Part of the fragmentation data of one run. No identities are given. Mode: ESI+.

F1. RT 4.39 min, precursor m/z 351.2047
[81.0393, 6%] [91.0253, 8%] [93.0408, 8%] [95.0541, 10%] [105.0414, 7%] [107.0583, 19%] [109.0475, 11%] [109.0741, 8%] [119.0587, 11%] [121.0746, 5%] [123.0902, 9%] [133.0768, 10%] [135.0907, 6%] [147.0926, 11%] [149.1121, 6%] [151.0892, 9%] [153.0671, 5%] [155.0572, 8%] [157.0800, 9%] [159.0945, 7%] [161.1111, 7%] [169.0780, 5%] [171.0940, 6%] [177.1102, 7%] [211.0485, 5%] [213.0597, 5%] [229.0576, 6%] [259.1900, 6%] [280.2135, 7%] [294.2288, 6%] [305.2476, 7%] [315.2317, 18%] [333.1952, 11%] [333.2419, 30%] [349.1862, 38%] [351.2047, 100%]

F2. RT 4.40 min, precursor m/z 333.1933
[79.0223, 7%] [81.0403, 9%] [91.0269, 10%] [93.0414, 15%] [95.0562, 20%] [97.0384, 7%] [98.9561, 8%] [105.0431, 7%] [107.0574, 13%] [109.0743, 17%] [117.0424, 8%] [119.0591, 10%] [121.0750, 18%] [125.0726, 7%] [131.0609, 9%] [133.0751, 13%] [135.0548, 7%] [135.0941, 15%] [141.0681, 9%] [145.0789, 7%] [147.0910, 7%] [149.0725, 11%] [151.0902, 14%] [159.0934, 11%] [163.0901, 6%] [164.0926, 7%] [173.0752, 7%] [173.1092, 12%] [185.1132, 8%] [193.1025, 6%] [197.1158, 6%] [263.1453, 8%] [271.1950, 7%] [278.2098, 7%] [279.2154, 6%] [333.1926, 100%]

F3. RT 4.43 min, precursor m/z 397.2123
[111.0281, 6%] [152.1200, 13%] [184.1502, 32%] [185.1526, 5%] [197.0737, 8%] [240.1799, 4%] [255.1072, 4%] [268.1768, 100%] [269.1797, 18%] [281.1201, 5%] [293.1935, 5%] [303.1776, 5%] [322.2608, 5%] [347.2098, 8%] [364.2745, 4%] [377.2545, 33%] [378.2569, 13%] [381.2683, 7%] [395.2820, 11%] [397.2123, 26%]

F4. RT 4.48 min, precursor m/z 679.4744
[251.1108, 5%] [333.1937, 6%] [335.2092, 28%] [336.2127, 6%] [365.2216, 5%] [367.2006, 100%] [368.2041, 22%]

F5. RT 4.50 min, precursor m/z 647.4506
[333.1936, 16%] [335.2093, 100%] [336.2126, 21%]

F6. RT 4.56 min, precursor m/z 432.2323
[72.0491, 4%] [91.0246, 5%] [105.0424, 10%] [107.0583, 30%] [118.0612, 9%] [119.0594, 100%] [120.0631, 11%] [129.0289, 5%] [135.0560, 63%] [136.0594, 8%] [176.1222, 16%] [277.2024, 6%] [332.2486, 5%] [378.2562, 8%]

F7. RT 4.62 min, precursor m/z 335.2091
[120.0552, 15%] [134.0728, 7%] [176.1230, 88%] [177.1264, 10%] [294.2336, 4%] [335.2086, 100%]

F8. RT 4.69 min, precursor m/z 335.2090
[109.0742, 3%] [137.0359, 3%] [195.0802, 3%] [211.0450, 3%] [229.0583, 2%] [247.0704, 3%] [294.2305, 11%] [295.2339, 3%] [333.1933, 59%] [335.2085, 100%]

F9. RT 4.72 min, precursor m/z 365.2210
[81.0394, 2%] [95.0575, 1%] [133.0759, 3%] [195.0793, 3%] [313.1644, 3%] [331.1785, 6%] [333.1920, 4%] [347.2586, 5%] [363.2043, 34%] [365.2209, 100%]

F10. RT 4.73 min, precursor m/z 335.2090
[79.0226, 5%] [81.0388, 6%] [91.0252, 4%] [93.0403, 6%] [95.0562, 6%] [107.0580, 6%] [129.0435, 4%] [133.0774, 8%] [135.0553, 5%] [143.0617, 13%] [185.1130, 5%] [217.1051, 5%] [294.2301, 10%] [333.1921, 100%] [335.2077, 39%]

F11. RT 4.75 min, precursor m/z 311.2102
[81.0391, 5%] [93.0407, 5%] [95.0202, 4%] [95.0568, 6%] [105.0420, 5%] [107.0582, 5%] [109.0740, 6%] [119.0594, 4%] [121.0390, 4%] [133.0766, 4%] [139.0876, 9%] [151.0889, 16%] [165.1059, 9%] [167.0853, 5%] [177.1064, 4%] [275.1865, 7%] [293.1986, 100%] [294.2030, 14%]

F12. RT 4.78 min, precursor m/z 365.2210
[107.0578, 1%] [119.0602, 2%] [124.0367, 3%] [136.0753, 2%] [137.0831, 3%] [151.0906, 1%] [153.0805, 2%] [161.1112, 2%] [195.0802, 9%] [205.0700, 2%] [333.1944, 7%] [334.1965, 2%] [347.2964, 34%] [348.2997, 9%] [363.2050, 5%] [365.2208, 100%]

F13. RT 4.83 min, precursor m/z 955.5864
[216.0469, 5%] [263.2255, 5%] [306.2678, 8%] [337.2640, 97%] [338.2673, 23%] [417.2329, 4%] [460.2784, 26%] [461.2812, 8%] [478.2888, 100%] [479.2920, 28%] [480.2956, 4%]

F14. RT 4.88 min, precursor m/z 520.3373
[86.0669, 5%] [104.0792, 25%] [124.9747, 6%] [184.0535, 100%] [185.0569, 7%] [337.2635, 8%] [502.3259, 4%] [520.3368, 15%]

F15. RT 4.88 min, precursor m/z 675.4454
[335.2094, 19%] [365.2213, 100%] [366.2251, 21%]

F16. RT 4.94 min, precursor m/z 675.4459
[331.1781, 7%] [333.1936, 100%] [334.1967, 21%] [335.2064, 6%] [349.2248, 7%] [362.2215, 4%] [363.2066, 4%] [365.2213, 64%] [366.2250, 16%] [367.2325, 6%] [381.2528, 7%]

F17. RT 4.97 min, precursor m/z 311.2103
[67.0216, 5%] [79.0232, 6%] [81.0390, 13%] [83.0551, 6%] [91.0249, 6%] [93.0404, 13%] [95.0192, 5%] [95.0561, 16%] [105.0423, 7%] [107.0220, 5%] [107.0584, 12%] [109.0370, 4%] [109.0737, 13%] [117.0426, 4%] [119.0592, 6%] [121.0382, 4%] [121.0749, 8%] [123.0176, 7%] [123.0544, 4%] [125.0713, 5%] [131.0594, 8%] [133.0766, 6%] [135.0567, 8%] [135.0921, 8%] [145.0777, 7%] [149.0731, 5%] [151.0889, 12%] [159.0945, 5%] [163.0907, 5%] [165.0695, 100%] [166.0739, 9%] [177.1065, 5%] [179.0865, 34%] [193.1039, 14%] [291.1824, 4%] [293.2007, 13%]

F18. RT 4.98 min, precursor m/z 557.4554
[81.0390, 7%] [95.0564, 11%] [105.0426, 6%] [107.0575, 5%] [109.0740, 10%] [119.0590, 10%] [121.0758, 6%] [123.0916, 5%] [131.0604, 5%] [133.0766, 8%] [135.0932, 5%] [145.0780, 7%] [147.0936, 6%] [149.1097, 5%] [161.1098, 9%] [173.1109, 5%] [175.1278, 10%] [187.1279, 5%] [189.1448, 7%] [201.1455, 4%] [265.2025, 5%] [277.2029, 6%] [279.2178, 6%] [291.2191, 6%] [303.2198, 7%] [317.2363, 10%] [331.2546, 6%] [375.3179, 6%] [387.3172, 5%] [401.3333, 5%] [429.3649, 5%] [445.3251, 6%] [473.3619, 5%] [521.4327, 6%] [539.4442, 8%] [557.4548, 100%]

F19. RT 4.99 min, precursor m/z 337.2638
[67.0221, 22%] [79.0225, 15%] [81.0391, 77%] [83.0552, 13%] [91.0238, 11%] [93.0408, 38%] [95.0189, 9%] [95.0567, 100%] [96.0593, 6%] [97.0345, 8%] [97.0717, 8%] [99.0525, 7%] [105.0427, 30%] [107.0574, 21%] [109.0380, 9%] [109.0744, 45%] [119.0591, 28%] [121.0751, 23%] [123.0544, 6%] [123.0903, 29%] [133.0771, 23%] [135.0924, 8%] [145.0795, 6%] [147.0935, 25%] [149.1080, 8%] [151.0927, 9%] [159.0965, 6%] [161.1089, 13%] [163.1291, 11%] [263.2210, 10%] [317.1697, 16%] [317.2865, 7%] [335.1755, 29%] [335.2071, 46%] [335.2935, 6%] [337.2624, 65%]

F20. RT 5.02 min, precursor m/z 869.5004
[98.9559, 5%] [154.9880, 45%] [173.0000, 14%] [245.2110, 19%] [246.2143, 4%] [263.2229, 57%] [264.2264, 12%] [337.2641, 100%] [338.2670, 24%] [417.2330, 15%]

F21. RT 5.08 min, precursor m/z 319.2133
[95.0564, 7%] [107.0574, 5%] [109.0381, 11%] [119.0598, 4%] [123.0547, 43%] [135.0558, 8%] [137.0722, 5%] [179.1227, 100%] [180.1266, 6%] [193.1390, 5%] [241.2012, 4%] [265.1658, 34%] [303.2188, 4%]

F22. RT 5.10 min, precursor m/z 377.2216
[81.0393, 1%] [93.0398, 1%] [107.0570, 1%] [109.0745, 3%] [119.0595, 1%] [123.0879, 1%] [126.1014, 1%] [133.0757, 1%] [147.0937, 1%] [155.0832, 1%] [157.0782, 1%] [161.1083, 1%] [173.0967, 1%] [175.1289, 1%] [195.0978, 1%] [199.1292, 1%] [209.1143, 2%] [223.1327, 1%] [235.1323, 1%] [249.1486, 2%] [250.1537, 2%] [251.1616, 1%] [276.2190, 3%] [277.2037, 2%] [313.1664, 21%] [314.1710, 3%] [317.1707, 1%] [317.1964, 2%] [335.1783, 4%] [336.2400, 1%] [345.1939, 11%] [346.1999, 1%] [353.1901, 3%] [375.2068, 1%] [375.2955, 3%] [377.2214, 100%]

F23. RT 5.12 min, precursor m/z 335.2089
[79.0228, 7%] [81.0398, 8%] [93.0406, 12%] [95.0217, 4%] [95.0552, 10%] [105.0425, 7%] [107.0572, 12%] [108.0532, 4%] [109.0742, 8%] [119.0585, 15%] [121.0761, 5%] [123.0543, 5%] [126.1023, 11%] [133.0773, 6%] [135.0916, 4%] [140.1192, 13%] [145.0804, 5%] [150.1041, 6%] [152.1209, 9%] [159.0953, 9%] [161.1104, 6%] [163.0916, 8%] [166.1391, 6%] [175.0900, 5%] [177.1056, 7%] [207.0807, 14%] [247.1150, 8%] [259.1926, 7%] [276.2186, 36%] [277.2170, 14%] [294.2310, 100%] [295.2322, 22%] [308.2479, 5%] [317.1651, 9%] [333.1642, 16%] [335.2088, 18%]

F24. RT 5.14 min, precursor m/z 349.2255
[107.0576, 2%] [121.0116, 1%] [123.0296, 6%] [125.0442, 1%] [131.0370, 1%] [133.0498, 1%] [137.0496, 1%] [137.0830, 1%] [141.0423, 1%] [145.0537, 1%] [149.1096, 1%] [159.0904, 1%] [171.0953, 1%] [187.0961, 1%] [195.0804, 14%] [196.0843, 1%] [235.1353, 1%] [243.1224, 1%] [271.2032, 1%] [289.2523, 1%] [299.2426, 1%] [317.2498, 2%] [319.2129, 1%] [333.2388, 1%] [335.2604, 2%] [347.2045, 1%] [349.2254, 100%]

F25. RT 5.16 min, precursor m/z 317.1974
[69.0375, 1%] [81.0388, 3%] [83.0547, 2%] [91.0277, 1%] [93.0398, 2%] [95.0581, 3%] [97.0354, 2%] [97.0732, 2%] [105.0437, 3%] [107.0572, 4%] [109.0735, 3%] [110.9475, 2%] [121.0746, 2%] [125.0710, 2%] [128.9564, 1%] [131.0611, 3%] [133.0760, 3%] [135.0579, 1%] [147.0927, 2%] [150.0099, 1%] [151.0871, 2%] [155.0633, 1%] [161.0738, 1%] [161.1104, 2%] [165.0682, 1%] [173.0761, 2%] [175.1275, 1%] [179.1231, 3%] [185.1108, 2%] [187.0899, 3%] [199.0925, 2%] [203.0426, 2%] [208.0508, 1%] [235.0462, 1%] [315.1823, 3%] [317.1975, 100%]

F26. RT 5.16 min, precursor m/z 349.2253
[81.0403, 1%] [93.0389, 1%] [97.0704, 2%] [105.0429, 2%] [119.0582, 3%] [121.0416, 2%] [121.0731, 3%] [123.0262, 2%] [123.0878, 1%] [131.0620, 1%] [135.0671, 1%] [135.0921, 2%] [137.0821, 1%] [141.0418, 1%] [145.0549, 1%] [145.0784, 2%] [149.0835, 2%] [159.0947, 1%] [163.0881, 1%] [165.0751, 1%] [171.0952, 1%] [175.0531, 1%] [184.0536, 1%] [195.0804, 8%] [209.1007, 1%] [229.0609, 1%] [252.2152, 3%] [259.0865, 1%] [319.2201, 1%] [331.3008, 1%] [333.1590, 1%] [334.2328, 2%] [335.1831, 1%] [347.2101, 24%] [347.2889, 1%] [349.2251, 100%]

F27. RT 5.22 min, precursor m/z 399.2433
[81.0401, 10%] [83.0547, 7%] [84.0149, 4%] [93.0428, 4%] [95.0573, 5%] [98.9559, 68%] [101.0677, 37%] [105.0432, 12%] [106.0398, 4%] [107.0580, 9%] [118.0238, 5%] [119.0580, 5%] [121.0780, 7%] [124.9738, 40%] [133.0741, 5%] [135.0571, 4%] [135.0908, 5%] [142.9870, 45%] [151.0883, 5%] [161.1067, 5%] [163.1270, 5%] [181.1015, 5%] [184.0554, 6%] [185.0771, 8%] [199.0540, 100%] [243.0808, 10%] [277.2034, 9%] [280.2176, 5%] [299.1501, 21%] [337.1978, 5%] [351.1711, 8%] [361.2644, 10%] [369.1857, 5%] [379.2924, 9%] [397.2490, 6%] [399.2390, 6%]

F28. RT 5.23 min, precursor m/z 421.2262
[95.0552, 8%] [99.0527, 14%] [107.0581, 7%] [124.0121, 10%] [128.0467, 9%] [146.9583, 42%] [148.0910, 7%] [173.0766, 10%] [192.1188, 15%] [194.0984, 8%] [195.0968, 7%] [203.0240, 9%] [221.0369, 36%] [252.1814, 12%] [260.1877, 28%] [277.2008, 9%] [278.1983, 85%] [279.2039, 16%] [306.1948, 16%] [319.1960, 16%] [321.1331, 61%] [322.1367, 7%] [324.2063, 40%] [325.2079, 8%] [333.1636, 9%] [337.1986, 6%] [351.1744, 22%] [358.2645, 19%] [369.1856, 26%] [370.1878, 11%] [376.2765, 44%] [377.2769, 13%] [404.2711, 8%] [405.2700, 18%] [407.2865, 9%] [421.2269, 100%]

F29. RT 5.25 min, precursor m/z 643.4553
[317.1978, 17%] [349.2256, 100%] [350.2290, 21%] [351.2404, 28%] [352.2447, 5%]

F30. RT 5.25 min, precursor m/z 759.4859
[229.1273, 9%] [243.1959, 4%] [261.2076, 9%] [277.2028, 9%] [317.1976, 56%] [318.2009, 11%] [351.2437, 5%] [423.2679, 4%] [463.2797, 5%] [465.2927, 100%] [466.2963, 29%] [467.3026, 8%] [489.3529, 32%] [490.3568, 12%] [511.3745, 10%] [512.3777, 4%] [529.3869, 4%] [543.4013, 13%] [544.4080, 5%] [609.3547, 7%] [611.4662, 17%] [612.4701, 8%]

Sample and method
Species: Ramaria gelatonosa var. oregonensis
Instrument: impact HD
Extract: methanol
Setting: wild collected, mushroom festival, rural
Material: mushroom fruiting body tissue
Dataset: Mount Pisgah Mushrooms 2019 Samples
